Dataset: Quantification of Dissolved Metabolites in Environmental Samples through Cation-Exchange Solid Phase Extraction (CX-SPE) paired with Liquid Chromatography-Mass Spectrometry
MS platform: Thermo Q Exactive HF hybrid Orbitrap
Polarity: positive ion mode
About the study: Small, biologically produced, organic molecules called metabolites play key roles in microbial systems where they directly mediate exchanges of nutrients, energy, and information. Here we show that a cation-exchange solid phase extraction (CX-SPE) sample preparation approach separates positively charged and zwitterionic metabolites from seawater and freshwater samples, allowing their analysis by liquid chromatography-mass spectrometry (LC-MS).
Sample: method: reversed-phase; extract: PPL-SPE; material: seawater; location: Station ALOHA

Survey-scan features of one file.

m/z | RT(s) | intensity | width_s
150.085 | 319 | 2.9e6 | 3
149.060 | 320 | 7.7e5 | 3
233.079 | 320 | 5.6e5 | 3
151.092 | 324 | 1.1e6 | 3
373.234 | 326 | 4.0e6 | 2
568.310 | 329 | 1.1e6 | 3
205.144 | 343 | 5.9e5 | 4
109.065 | 348 | 6.7e5 | 4
240.150 | 349 | 7.5e5 | 3
171.138 | 350 | 2.1e6 | 3
151.035 | 350 | 5.5e5 | 227
244.191 | 351 | 6.5e5 | 3
181.122 | 351 | 6.5e5 | 3
199.133 | 351 | 6.4e5 | 3
104.031 | 353 | 5.3e5 | 94
200.147 | 359 | 5.8e5 | 89
188.564 | 359 | 5.1e5 | 14
227.677 | 359 | 1.1e6 | 1
145.035 | 360 | 5.9e5 | 473
498.402 | 361 | 1.5e7 | 3
227.175 | 361 | 1.5e7 | 3
470.370 | 361 | 8.8e6 | 3
154.990 | 361 | 2.6e6 | 617
453.344 | 361 | 9.1e7 | 3
475.326 | 361 | 2.4e7 | 2
246.149 | 361 | 2.8e6 | 2
537.296 | 361 | 6.8e5 | 3
213.178 | 361 | 6.3e5 | 2
97.992 | 361 | 5.5e6 | 596
111.040 | 361 | 4.0e6 | 259
167.107 | 365 | 5.9e5 | 4
268.170 | 370 | 3.4e6 | 3
95.050 | 378 | 1.1e6 | 46
285.106 | 383 | 6.6e5 | 3
209.201 | 395 | 6.6e5 | 68
94.046 | 414 | 6.2e5 | 118
211.133 | 414 | 9.4e5 | 3
298.157 | 415 | 1.1e6 | 2
95.050 | 422 | 8.7e5 | 12
192.138 | 422 | 6.1e5 | 3
213.149 | 422 | 5.4e5 | 3
188.564 | 423 | 5.2e5 | 62
185.154 | 425 | 4.2e6 | 3
298.157 | 425 | 9.4e5 | 3
302.115 | 429 | 9.1e5 | 3
257.058 | 429 | 5.6e5 | 3
158.154 | 434 | 4.5e6 | 4
95.050 | 435 | 7.7e5 | 6
123.041 | 438 | 9.9e5 | 24
95.050 | 441 | 7.7e5 | 21
151.035 | 447 | 5.7e5 | 189
172.170 | 456 | 6.6e5 | 3
123.041 | 458 | 9.8e5 | 7
319.054 | 463 | 1.3e6 | 4
196.048 | 463 | 8.5e5 | 3
167.549 | 463 | 7.5e5 | 4
189.060 | 463 | 6.7e5 | 4
188.062 | 464 | 1.3e7 | 4
118.065 | 464 | 8.8e6 | 658
208.575 | 464 | 2.9e6 | 4
274.090 | 464 | 2.6e6 | 3
278.027 | 464 | 1.7e6 | 4
339.069 | 464 | 1.2e6 | 4
95.050 | 464 | 1.1e6 | 10
180.073 | 464 | 9.5e5 | 4
123.041 | 467 | 9.7e5 | 6
304.176 | 468 | 5.1e5 | 3
276.015 | 469 | 1.3e6 | 13
123.041 | 472 | 1.0e6 | 13
95.050 | 473 | 6.8e5 | 3
255.159 | 474 | 9.2e5 | 3
95.050 | 475 | 6.8e5 | 6
226.180 | 477 | 1.1e6 | 6
244.191 | 477 | 1.0e6 | 5
149.024 | 480 | 1.8e6 | 9
223.097 | 480 | 6.0e5 | 7
177.055 | 481 | 7.7e5 | 7
95.050 | 483 | 6.6e5 | 4
95.050 | 486 | 6.9e5 | 4
199.169 | 487 | 1.2e6 | 3
123.041 | 487 | 9.7e5 | 6
95.050 | 492 | 6.1e5 | 22
182.136 | 492 | 6.4e5 | 76
226.200 | 494 | 9.0e5 | 23
123.041 | 495 | 1.0e6 | 15
225.196 | 497 | 6.9e6 | 24
123.041 | 506 | 9.4e5 | 3
228.196 | 507 | 2.5e6 | 9
123.041 | 509 | 9.6e5 | 5
276.015 | 513 | 2.4e6 | 7
123.041 | 516 | 1.0e6 | 9
333.264 | 526 | 6.2e5 | 3
95.050 | 526 | 5.4e5 | 20
195.102 | 526 | 1.5e6 | 4
123.041 | 527 | 9.5e5 | 12
274.274 | 530 | 8.6e5 | 7
123.041 | 535 | 9.2e5 | 3
314.185 | 538 | 1.0e6 | 3
123.041 | 541 | 9.4e5 | 5
274.274 | 542 | 9.8e6 | 4
230.248 | 545 | 7.7e5 | 4
382.057 | 547 | 2.3e6 | 4
151.035 | 547 | 5.3e5 | 155
123.041 | 553 | 9.3e5 | 16
269.175 | 553 | 1.3e6 | 3
286.202 | 553 | 6.9e5 | 3
290.269 | 554 | 1.1e6 | 4
164.067 | 558 | 8.6e5 | 466
123.041 | 560 | 8.9e5 | 3
123.041 | 562 | 9.0e5 | 3
253.123 | 563 | 1.6e6 | 3
241.174 | 565 | 7.6e5 | 9
123.041 | 566 | 8.7e5 | 3
382.057 | 566 | 6.1e5 | 4
104.031 | 570 | 7.7e5 | 501
123.041 | 572 | 9.0e5 | 7
460.270 | 575 | 2.9e6 | 3
432.239 | 575 | 2.1e6 | 3
415.212 | 575 | 2.0e6 | 3
123.041 | 576 | 8.7e5 | 2
149.060 | 585 | 5.5e5 | 3
123.041 | 585 | 9.0e5 | 18
352.306 | 587 | 7.2e5 | 3
317.212 | 587 | 1.4e6 | 3
396.332 | 588 | 8.8e5 | 3
188.564 | 594 | 5.1e5 | 12
317.212 | 598 | 8.9e5 | 4
315.196 | 601 | 4.2e6 | 3
238.615 | 601 | 7.1e5 | 3
123.041 | 603 | 8.8e5 | 15
302.306 | 608 | 1.2e6 | 3
277.180 | 614 | 5.3e5 | 3
297.058 | 618 | 1.9e6 | 5
116.053 | 619 | 1.1e6 | 4
168.016 | 619 | 5.8e5 | 584
123.041 | 621 | 8.5e5 | 204
102.536 | 621 | 2.6e6 | 554
167.013 | 624 | 1.0e7 | 630
235.170 | 629 | 7.4e5 | 3
302.154 | 632 | 6.3e5 | 3
432.260 | 634 | 8.4e5 | 3
94.046 | 635 | 9.0e5 | 470
405.054 | 635 | 8.8e5 | 10
277.217 | 635 | 5.9e5 | 4
163.076 | 640 | 7.5e5 | 7
365.136 | 640 | 6.1e5 | 6
405.054 | 645 | 8.2e5 | 5
302.154 | 647 | 1.7e6 | 3
139.018 | 649 | 1.2e7 | 503
180.045 | 649 | 2.4e6 | 406
295.227 | 649 | 8.4e5 | 5
389.112 | 651 | 5.7e5 | 3
482.406 | 655 | 6.4e5 | 4
102.034 | 656 | 2.8e7 | 576
91.055 | 657 | 7.6e5 | 3
313.144 | 657 | 3.4e6 | 3
149.023 | 657 | 2.1e6 | 4
358.202 | 657 | 1.7e6 | 3
438.380 | 657 | 8.5e5 | 3
335.126 | 657 | 7.3e5 | 3
394.353 | 659 | 6.7e5 | 4
252.139 | 663 | 1.0e6 | 3
208.040 | 670 | 3.3e6 | 481
306.291 | 670 | 7.7e5 | 9
306.291 | 679 | 1.6e6 | 4
390.285 | 680 | 6.2e5 | 5
420.332 | 713 | 1.4e6 | 3
425.288 | 713 | 1.1e6 | 3
198.011 | 719 | 8.9e5 | 507
122.547 | 719 | 1.7e7 | 443
406.217 | 736 | 1.8e6 | 3
382.311 | 736 | 2.6e6 | 3
284.295 | 738 | 2.0e6 | 3
110.020 | 740 | 3.9e6 | 636
123.049 | 742 | 2.0e6 | 437
310.311 | 752 | 2.7e6 | 7
228.196 | 763 | 7.4e5 | 4
338.342 | 764 | 8.3e5 | 16
336.326 | 766 | 5.1e5 | 3
312.326 | 776 | 1.1e6 | 5
338.342 | 778 | 2.2e6 | 3
250.188 | 785 | 1.5e6 | 3
675.677 | 785 | 7.9e5 | 2
338.342 | 785 | 4.8e7 | 3
229.675 | 785 | 5.2e5 | 3
391.284 | 786 | 7.0e5 | 3
364.358 | 791 | 1.4e6 | 4
111.021 | 805 | 5.3e5 | 15
366.374 | 808 | 1.0e6 | 3
340.358 | 810 | 6.7e5 | 3
366.373 | 815 | 8.5e5 | 3
111.021 | 826 | 5.7e5 | 27
531.409 | 833 | 8.6e5 | 3
536.166 | 856 | 8.4e5 | 3
111.021 | 859 | 5.7e5 | 42
537.536 | 865 | 1.4e6 | 4
92.037 | 869 | 7.5e5 | 383
532.440 | 877 | 6.9e6 | 3
515.414 | 877 | 3.7e6 | 3
537.396 | 877 | 3.4e6 | 3
560.471 | 877 | 1.7e6 | 3
614.518 | 877 | 5.0e5 | 3
512.505 | 879 | 9.6e5 | 5
610.185 | 884 | 6.8e5 | 3
565.567 | 887 | 1.1e6 | 4
663.454 | 893 | 1.2e6 | 3
708.512 | 893 | 5.5e5 | 3
680.481 | 893 | 1.1e6 | 3
540.536 | 915 | 8.5e5 | 6
100.113 | 959 | 4.7e6 | 469
282.131 | 1072 | 5.5e5 | 133
225.196 | 1073 | 2.7e6 | 213
144.982 | 1076 | 6.3e5 | 225
111.092 | 1078 | 2.0e7 | 1
165.114 | 1078 | 2.0e6 | 1
113.108 | 1078 | 1.6e6 | 2
108.056 | 1078 | 9.8e5 | 1
165.983 | 1078 | 8.5e5 | 1
178.991 | 1078 | 6.1e5 | 1
